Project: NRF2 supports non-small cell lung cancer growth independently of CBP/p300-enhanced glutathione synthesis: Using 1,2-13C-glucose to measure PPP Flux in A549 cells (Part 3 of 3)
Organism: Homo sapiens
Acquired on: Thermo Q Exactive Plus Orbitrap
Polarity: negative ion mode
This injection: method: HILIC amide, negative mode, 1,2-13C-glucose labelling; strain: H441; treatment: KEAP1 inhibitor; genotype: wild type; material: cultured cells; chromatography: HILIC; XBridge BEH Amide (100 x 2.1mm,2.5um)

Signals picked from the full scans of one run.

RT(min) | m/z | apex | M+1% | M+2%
3.75 | 266.088 | 3.7e5 | - | -
3.76 | 114.935 | 2.0e6 | - | -
3.76 | 271.095 | 8.7e5 | - | -
3.76 | 215.014 | 4.2e5 | - | -
3.76 | 209.066 | 3.2e5 | - | -
3.76 | 121.041 | 1.1e6 | - | -
3.76 | 116.933 | 9.3e5 | - | -
3.76 | 328.107 | 6.1e5 | 17 | -
3.76 | 129.055 | 4.3e5 | - | -
3.76 | 143.070 | 3.4e5 | - | -
3.77 | 116.034 | 2.3e6 | 5 | 17
3.77 | 61.017 | 1.9e6 | - | -
3.77 | 74.024 | 1.5e6 | - | -
3.77 | 331.055 | 1.4e6 | 10 | 36
3.77 | 98.024 | 1.4e6 | 10 | 17
3.77 | 230.007 | 1.4e6 | 9 | 17
3.77 | 104.034 | 5.9e5 | - | -
3.77 | 315.081 | 5.8e5 | - | -
3.77 | 326.110 | 5.5e5 | 22 | -
3.77 | 328.116 | 5.2e5 | - | -
3.77 | 274.034 | 4.5e5 | 16 | -
3.77 | 84.044 | 3.4e5 | - | -
3.78 | 65.013 | 1.7e6 | - | -
3.78 | 214.033 | 1.5e6 | 8 | 15
3.78 | 244.023 | 8.4e5 | 14 | 19
3.78 | 115.039 | 4.8e5 | - | -
3.78 | 330.114 | 4.0e5 | 21 | -
3.78 | 228.049 | 9.2e5 | - | -
3.78 | 320.092 | 8.3e5 | 14 | 8
3.78 | 112.050 | 3.8e5 | - | -
3.79 | 246.021 | 7.7e5 | - | -
3.79 | 61.987 | 4.0e5 | - | -
3.79 | 232.005 | 1.1e6 | - | -
3.79 | 216.031 | 6.6e5 | 8 | -
3.79 | 253.056 | 3.2e5 | - | -
3.80 | 230.047 | 5.1e5 | - | -
3.80 | 61.017 | 2.8e6 | - | -
3.81 | 229.083 | 3.2e5 | - | -
3.81 | 282.999 | 2.4e6 | 7 | 9
3.81 | 267.025 | 1.2e6 | 8 | -
3.81 | 352.945 | 5.1e5 | - | -
3.81 | 336.971 | 4.6e5 | - | -
3.81 | 254.968 | 4.4e5 | - | -
3.81 | 437.039 | 3.9e5 | - | -
3.82 | 297.015 | 2.5e6 | 9 | 6
3.82 | 281.041 | 1.2e6 | 9 | -
3.83 | 263.097 | 6.3e5 | - | -
3.83 | 238.994 | 4.3e5 | - | -
3.83 | 224.978 | 4.1e5 | - | -
3.83 | 366.036 | 6.8e5 | 15 | -
3.84 | 315.043 | 3.8e5 | - | -
3.84 | 196.022 | 3.7e6 | 10 | 5
3.84 | 211.996 | 3.4e6 | 8 | 7
3.84 | 256.023 | 6.2e5 | 13 | -
3.84 | 240.049 | 5.2e5 | - | -
3.85 | 295.034 | 3.8e6 | 14 | 11
3.85 | 226.012 | 3.5e6 | 9 | 8
3.85 | 279.060 | 2.5e6 | 13 | 11
3.85 | 338.110 | 5.4e5 | - | -
3.85 | 129.031 | 3.3e5 | - | -
3.85 | 61.017 | 3.2e6 | - | -
3.85 | 210.038 | 2.9e6 | 10 | 7
3.85 | 258.030 | 4.2e5 | - | -
3.85 | 308.099 | 4.1e5 | 21 | -
3.85 | 339.113 | 3.5e5 | - | -
3.85 | 340.116 | 3.4e5 | - | -
3.85 | 242.056 | 3.1e5 | - | -
3.85 | 221.030 | 3.3e5 | - | -
3.86 | 130.086 | 4.6e6 | - | -
3.86 | 283.264 | 7.5e5 | 25 | -
3.86 | 265.075 | 3.3e5 | - | -
3.86 | 132.945 | 3.2e5 | - | -
3.86 | 114.935 | 1.7e6 | - | -
3.86 | 255.233 | 1.0e6 | 20 | -
3.86 | 119.016 | 9.0e5 | - | -
3.86 | 330.123 | 8.5e5 | - | -
3.86 | 227.077 | 7.8e5 | - | -
3.86 | 229.084 | 6.7e5 | - | -
3.86 | 166.028 | 3.7e5 | - | -
3.87 | 312.121 | 4.0e6 | 13 | 8
3.87 | 310.115 | 3.7e6 | - | -
3.87 | 168.989 | 3.6e6 | - | -
3.87 | 291.006 | 2.5e6 | - | -
3.87 | 273.110 | 1.5e6 | - | -
3.87 | 332.130 | 1.1e6 | - | -
3.87 | 146.081 | 1.1e6 | - | -
3.87 | 275.032 | 1.1e6 | - | -
3.87 | 310.106 | 1.0e6 | - | -
3.87 | 271.104 | 9.6e5 | - | -
3.87 | 275.117 | 5.4e5 | - | -
3.87 | 219.055 | 4.5e5 | - | -
3.87 | 179.037 | 3.5e5 | - | -
3.87 | 315.143 | 3.5e5 | - | -
3.87 | 132.029 | 1.2e6 | - | -
3.87 | 153.066 | 7.6e5 | - | -
3.87 | 155.073 | 6.8e5 | - | -
3.87 | 217.048 | 3.6e5 | - | -
3.88 | 306.087 | 4.8e6 | 7 | -
3.88 | 126.010 | 3.7e6 | - | -
3.88 | 308.093 | 3.7e6 | - | -
3.88 | 334.082 | 5.6e5 | - | -
3.88 | 336.088 | 4.2e5 | - | -
3.89 | 81.952 | 1.1e6 | - | -
3.89 | 94.980 | 4.4e5 | - | -
3.89 | 171.065 | 3.7e5 | - | -
3.89 | 106.980 | 1.0e6 | - | -
3.89 | 250.020 | 8.1e5 | - | -
3.89 | 119.975 | 4.2e5 | - | -
3.89 | 165.018 | 4.2e5 | - | -
3.90 | 537.008 | 4.3e6 | 12 | 26
3.90 | 624.066 | 1.3e6 | - | -
3.90 | 347.044 | 8.9e5 | - | -
3.90 | 662.023 | 7.2e5 | - | -
3.90 | 411.993 | 6.2e5 | - | -
3.90 | 521.033 | 6.2e5 | - | -
3.90 | 374.037 | 5.5e5 | - | -
3.90 | 749.081 | 4.0e5 | - | -
3.90 | 125.003 | 4.2e6 | - | -
3.90 | 574.963 | 1.6e6 | - | -
3.90 | 384.955 | 5.2e5 | - | -
3.90 | 576.961 | 5.0e5 | - | -
3.90 | 80.964 | 4.0e5 | - | -
3.90 | 135.050 | 3.8e5 | - | -
3.91 | 95.980 | 7.8e5 | - | -
3.91 | 223.982 | 6.4e5 | - | -
3.91 | 288.056 | 6.1e5 | - | -
3.91 | 558.990 | 4.1e5 | - | -
3.91 | 368.981 | 3.3e5 | - | -
3.91 | 128.006 | 3.2e5 | - | -
3.91 | 206.010 | 2.1e6 | - | -
3.91 | 449.949 | 1.8e6 | - | -
3.91 | 273.000 | 6.6e5 | - | -
3.91 | 433.975 | 5.7e5 | - | -
3.91 | 612.920 | 4.7e5 | - | -
3.91 | 451.946 | 4.2e5 | - | -
3.91 | 269.249 | 3.6e5 | - | -
3.91 | 290.972 | 3.5e5 | - | -
3.92 | 212.979 | 1.5e6 | - | -
3.92 | 348.097 | 1.3e6 | - | -
3.92 | 304.071 | 9.7e5 | - | -
3.92 | 144.029 | 7.3e5 | - | -
3.92 | 168.088 | 4.5e5 | - | -
3.92 | 547.926 | 4.4e5 | - | -
3.92 | 298.142 | 4.7e6 | 9 | -
3.92 | 207.968 | 3.4e6 | - | -
3.92 | 146.081 | 2.8e6 | - | -
3.92 | 119.034 | 2.8e6 | - | -
3.92 | 362.137 | 2.4e6 | - | -
3.92 | 276.132 | 2.1e6 | - | -
3.92 | 367.174 | 2.1e6 | - | -
3.92 | 187.108 | 2.0e6 | - | -
3.92 | 117.048 | 1.9e6 | - | -
3.92 | 271.095 | 1.5e6 | - | -
3.92 | 187.072 | 1.2e6 | - | -
3.92 | 93.048 | 1.1e6 | - | -
3.92 | 191.994 | 9.7e5 | - | -
3.92 | 119.016 | 8.9e5 | - | -
3.92 | 273.101 | 8.8e5 | - | -
3.92 | 278.139 | 8.0e5 | - | -
3.92 | 343.037 | 8.0e5 | - | -
3.92 | 319.961 | 5.6e5 | - | -
3.92 | 72.018 | 5.1e5 | - | -
3.92 | 130.050 | 4.6e5 | - | -
3.92 | 87.008 | 4.5e5 | - | -
3.92 | 482.932 | 4.5e5 | - | -
3.92 | 185.118 | 3.3e5 | - | -
3.92 | 219.036 | 3.2e5 | - | -
3.92 | 131.090 | 3.1e5 | - | -
3.93 | 303.179 | 4.9e6 | - | -
3.93 | 124.065 | 3.9e6 | - | -
3.93 | 163.051 | 2.2e6 | - | -
3.93 | 185.093 | 2.0e6 | - | -
3.93 | 71.013 | 1.7e6 | - | -
3.93 | 101.023 | 1.7e6 | - | -
3.93 | 179.055 | 1.6e6 | - | -
3.93 | 279.042 | 1.6e6 | - | -
3.93 | 232.105 | 1.6e6 | - | -
3.93 | 92.042 | 1.6e6 | - | -
3.93 | 73.019 | 1.5e6 | - | -
3.93 | 91.036 | 1.4e6 | - | -
3.93 | 227.068 | 1.3e6 | - | -
3.93 | 167.082 | 1.3e6 | - | -
3.93 | 145.041 | 1.3e6 | - | -
3.93 | 217.039 | 1.3e6 | - | -
3.93 | 103.030 | 1.0e6 | - | -
3.93 | 113.023 | 7.0e5 | - | -
3.93 | 417.939 | 6.4e5 | - | -
3.93 | 241.084 | 6.3e5 | - | -
3.93 | 105.048 | 6.1e5 | - | -
3.93 | 121.041 | 5.9e5 | - | -
3.93 | 166.076 | 5.5e5 | - | -
3.93 | 133.041 | 5.4e5 | - | -
3.93 | 264.028 | 5.3e5 | - | -
3.93 | 403.923 | 4.7e5 | - | -
3.93 | 123.059 | 4.2e5 | - | -
3.93 | 302.173 | 3.7e5 | - | -
3.93 | 114.027 | 3.4e5 | - | -
3.93 | 115.030 | 3.5e6 | - | -
3.93 | 61.025 | 1.6e6 | - | -
3.93 | 73.025 | 1.1e6 | - | -
3.93 | 246.121 | 7.1e5 | - | -
3.93 | 104.042 | 5.1e5 | - | -
3.93 | 158.994 | 5.0e5 | - | -
3.93 | 118.055 | 4.6e5 | - | -
3.93 | 184.058 | 4.5e5 | - | -
3.93 | 86.032 | 4.4e5 | - | -
3.93 | 85.028 | 3.3e5 | - | -
3.94 | 200.032 | 1.0e6 | - | -
3.94 | 198.074 | 9.4e5 | - | -
3.94 | 72.019 | 6.5e5 | - | -
3.94 | 218.022 | 5.1e5 | - | -
3.94 | 263.097 | 4.9e5 | - | -
3.94 | 61.017 | 4.0e6 | - | -
3.94 | 214.048 | 3.0e6 | 9 | 11
3.94 | 278.044 | 1.4e6 | 11 | 8
3.94 | 301.163 | 8.0e5 | - | -
3.94 | 121.028 | 4.3e5 | - | -
3.95 | 115.058 | 3.5e6 | - | -
3.95 | 157.052 | 6.2e5 | - | -
3.95 | 196.059 | 1.9e6 | 9 | 7
3.95 | 182.043 | 5.1e5 | - | -
3.95 | 269.091 | 3.5e5 | - | -
3.96 | 116.062 | 3.8e6 | 12 | 8
3.96 | 267.075 | 1.1e6 | - | -
3.96 | 296.126 | 6.3e5 | - | -
3.96 | 198.017 | 4.8e6 | 10 | 6
3.96 | 491.949 | 6.2e5 | 21 | 29
3.97 | 156.926 | 1.4e6 | - | -
3.97 | 118.930 | 3.5e5 | - | -
3.97 | 407.987 | 1.9e6 | 17 | 22
3.97 | 393.971 | 9.7e5 | 17 | -
3.97 | 295.994 | 4.5e5 | - | -
3.98 | 505.964 | 1.4e6 | 18 | 28
3.98 | 310.010 | 9.4e5 | - | -
3.98 | 603.942 | 6.1e5 | 23 | 38
3.98 | 589.926 | 3.9e5 | - | -
3.98 | 339.061 | 3.6e5 | - | -
3.98 | 132.945 | 1.2e6 | - | -
3.98 | 187.001 | 5.7e5 | - | -
3.99 | 310.898 | 3.4e5 | - | -
3.99 | 61.017 | 3.4e6 | - | -
3.99 | 130.957 | 9.3e5 | - | -
3.99 | 142.980 | 6.5e5 | - | -
4.00 | 339.933 | 1.4e6 | 11 | 24
4.00 | 226.936 | 8.7e5 | - | -
4.00 | 438.904 | 3.6e6 | - | -
4.00 | 324.914 | 3.2e6 | 10 | 24
4.00 | 744.854 | 1.4e6 | 20 | 51
4.00 | 424.889 | 8.2e5 | - | -
4.00 | 552.896 | 6.0e5 | - | -
4.00 | 620.843 | 4.7e5 | - | -
4.00 | 134.942 | 4.7e5 | - | -
4.00 | 344.098 | 3.8e5 | - | -
4.00 | 423.894 | 3.7e5 | - | -
4.00 | 538.880 | 3.4e5 | - | -
4.01 | 139.975 | 1.1e6 | - | -
4.01 | 440.903 | 4.6e5 | - | -
4.01 | 92.042 | 4.5e5 | - | -
4.01 | 632.861 | 2.8e6 | 17 | 43
4.01 | 650.874 | 5.9e5 | - | -
4.01 | 118.930 | 4.6e5 | - | -
4.01 | 506.852 | 3.6e5 | - | -
4.01 | 408.875 | 3.5e5 | - | -
4.02 | 646.877 | 4.9e6 | 17 | 43
4.02 | 340.927 | 3.8e6 | - | -
4.02 | 520.868 | 1.6e6 | 15 | 29
4.02 | 356.941 | 8.9e5 | 13 | -
4.02 | 730.838 | 7.4e5 | 25 | 57
4.02 | 60.990 | 5.5e5 | - | -
4.02 | 422.891 | 2.7e6 | - | -
4.02 | 454.918 | 1.1e6 | - | -
4.02 | 618.845 | 8.0e5 | - | -
4.02 | 439.908 | 5.3e5 | - | -
4.02 | 189.008 | 3.5e5 | - | -
4.03 | 616.887 | 3.6e5 | - | -
4.03 | 159.991 | 1.2e6 | - | -
4.04 | 342.925 | 3.8e5 | - | -
4.04 | 97.976 | 3.5e5 | - | -
4.04 | 630.903 | 6.1e5 | 17 | 40
4.04 | 435.952 | 3.6e5 | - | -
4.05 | 158.994 | 2.3e6 | - | -
4.05 | 518.909 | 6.3e5 | - | -
4.05 | 436.946 | 5.8e5 | - | -
4.05 | 156.970 | 3.4e5 | - | -
4.05 | 157.053 | 2.0e6 | - | -
4.05 | 116.062 | 6.8e5 | - | -
4.06 | 532.925 | 1.1e6 | 20 | -
4.06 | 135.029 | 3.9e6 | - | -
4.06 | 91.030 | 3.1e6 | - | -
4.06 | 434.948 | 2.4e6 | - | -
4.06 | 338.969 | 5.7e5 | - | -
4.06 | 137.035 | 4.5e5 | - | -
4.07 | 420.933 | 1.2e6 | - | -
4.07 | 336.971 | 3.4e6 | 12 | -
4.07 | 322.955 | 1.3e6 | - | -
4.09 | 116.062 | 4.9e5 | - | -
4.10 | 238.994 | 2.0e6 | - | -
4.10 | 233.007 | 1.1e6 | - | -
4.10 | 180.033 | 8.6e5 | - | -
4.10 | 224.978 | 6.2e5 | - | -
4.10 | 157.056 | 3.9e5 | - | -
4.10 | 418.974 | 3.4e5 | - | -
4.11 | 138.039 | 1.2e6 | - | -
4.11 | 242.043 | 3.3e5 | - | -
4.12 | 263.097 | 1.2e6 | 13 | -
4.12 | 218.991 | 4.8e5 | 15 | -
4.12 | 121.028 | 4.4e5 | - | -
4.12 | 141.010 | 3.2e5 | - | -
4.12 | 173.092 | 3.2e5 | - | -
4.12 | 119.034 | 7.3e5 | - | -
4.13 | 91.030 | 3.8e6 | - | -
4.13 | 181.071 | 6.4e5 | 8 | -
4.14 | 112.984 | 1.5e6 | - | -
4.14 | 212.979 | 1.3e6 | - | -
4.14 | 309.023 | 1.1e6 | 28 | -
4.14 | 73.028 | 4.3e5 | - | -
4.14 | 243.019 | 4.2e5 | - | -
4.14 | 203.017 | 1.9e6 | 13 | -
4.14 | 105.018 | 5.5e5 | - | -
4.14 | 75.008 | 1.1e6 | 9 | -
4.14 | 123.901 | 8.5e5 | - | -
4.14 | 172.957 | 3.7e5 | - | -
4.15 | 61.017 | 4.9e6 | - | -
4.15 | 91.030 | 4.2e6 | - | -
4.15 | 102.055 | 1.7e6 | - | -
4.15 | 155.001 | 1.1e6 | - | -
4.15 | 220.007 | 5.5e5 | - | -
4.15 | 249.977 | 5.5e5 | - | -
4.15 | 87.008 | 3.7e5 | - | -
4.15 | 138.039 | 3.8e6 | 5 | -
4.15 | 293.049 | 1.6e6 | 25 | 22
4.15 | 117.018 | 5.2e5 | - | -
4.15 | 61.987 | 4.6e5 | - | -
4.15 | 212.004 | 4.4e5 | - | -
4.15 | 211.001 | 3.9e5 | - | -
4.16 | 168.989 | 3.7e6 | 3 | -
4.16 | 114.935 | 1.8e6 | - | -
4.16 | 217.033 | 1.5e6 | 14 | 13
4.16 | 116.933 | 9.1e5 | - | -
4.16 | 149.045 | 6.0e5 | - | -
4.16 | 112.984 | 1.5e6 | - | -
4.16 | 179.037 | 4.6e5 | - | -
4.17 | 119.016 | 1.3e6 | - | -
4.17 | 223.020 | 9.1e5 | - | -
4.17 | 180.087 | 8.3e5 | - | -
4.17 | 221.030 | 4.3e5 | - | -
4.17 | 211.082 | 4.3e5 | - | -
4.17 | 120.011 | 4.9e5 | - | -
4.17 | 217.003 | 3.8e5 | - | -
4.17 | 215.014 | 3.4e5 | - | -
4.18 | 167.020 | 2.1e6 | 7 | -
4.18 | 141.021 | 3.2e5 | - | -
4.18 | 233.007 | 8.7e5 | 16 | 15
4.18 | 116.062 | 3.5e5 | - | -
4.20 | 290.088 | 3.3e6 | 13 | -
4.20 | 212.033 | 3.8e5 | - | -
4.20 | 520.868 | 3.7e5 | - | -
4.21 | 128.959 | 3.7e6 | 3 | 9
4.21 | 436.907 | 3.6e6 | 12 | 32
4.21 | 548.899 | 3.1e6 | 14 | 40
4.21 | 240.952 | 2.1e6 | 5 | 13
4.21 | 343.020 | 1.4e6 | 11 | 21
4.21 | 534.884 | 1.3e6 | 24 | 43
4.21 | 532.925 | 1.2e6 | 15 | -
4.21 | 646.877 | 9.7e5 | 17 | 53
4.21 | 324.914 | 9.3e5 | 10 | 24
4.21 | 388.065 | 8.9e5 | 15 | -
4.21 | 422.891 | 7.5e5 | 11 | 28
4.21 | 632.861 | 6.8e5 | - | -
4.21 | 440.998 | 6.4e5 | - | -
4.21 | 139.975 | 5.1e5 | - | -
4.21 | 630.903 | 4.8e5 | - | -
4.21 | 538.975 | 4.5e5 | - | -
4.21 | 486.043 | 3.4e5 | - | -
4.21 | 249.057 | 1.2e6 | - | -
4.21 | 132.945 | 6.8e5 | - | -
4.22 | 61.017 | 4.3e6 | - | -
4.22 | 518.910 | 6.3e5 | 21 | -
4.22 | 324.953 | 3.6e5 | - | -
4.23 | 434.948 | 4.3e6 | 8 | 17
4.23 | 322.955 | 2.5e6 | - | -
4.23 | 63.961 | 1.7e6 | - | -
4.23 | 420.933 | 1.6e6 | - | -
4.23 | 224.978 | 1.5e6 | - | -
4.23 | 516.951 | 1.3e6 | - | -
4.23 | 140.961 | 1.1e6 | - | -
4.23 | 191.973 | 9.3e5 | - | -
4.23 | 614.928 | 5.3e5 | - | -
4.23 | 422.931 | 3.6e5 | - | -
4.23 | 207.987 | 3.6e5 | - | -
4.23 | 308.940 | 3.3e5 | - | -
4.23 | 418.974 | 4.4e6 | 11 | 16
4.23 | 112.984 | 3.0e6 | - | -
4.23 | 404.958 | 1.8e6 | - | -
4.23 | 287.993 | 9.4e5 | - | -
4.23 | 254.988 | 8.2e5 | - | -
4.23 | 385.970 | 8.2e5 | - | -
4.23 | 467.973 | 7.1e5 | - | -
4.23 | 502.936 | 5.7e5 | - | -
4.23 | 502.975 | 4.2e5 | - | -
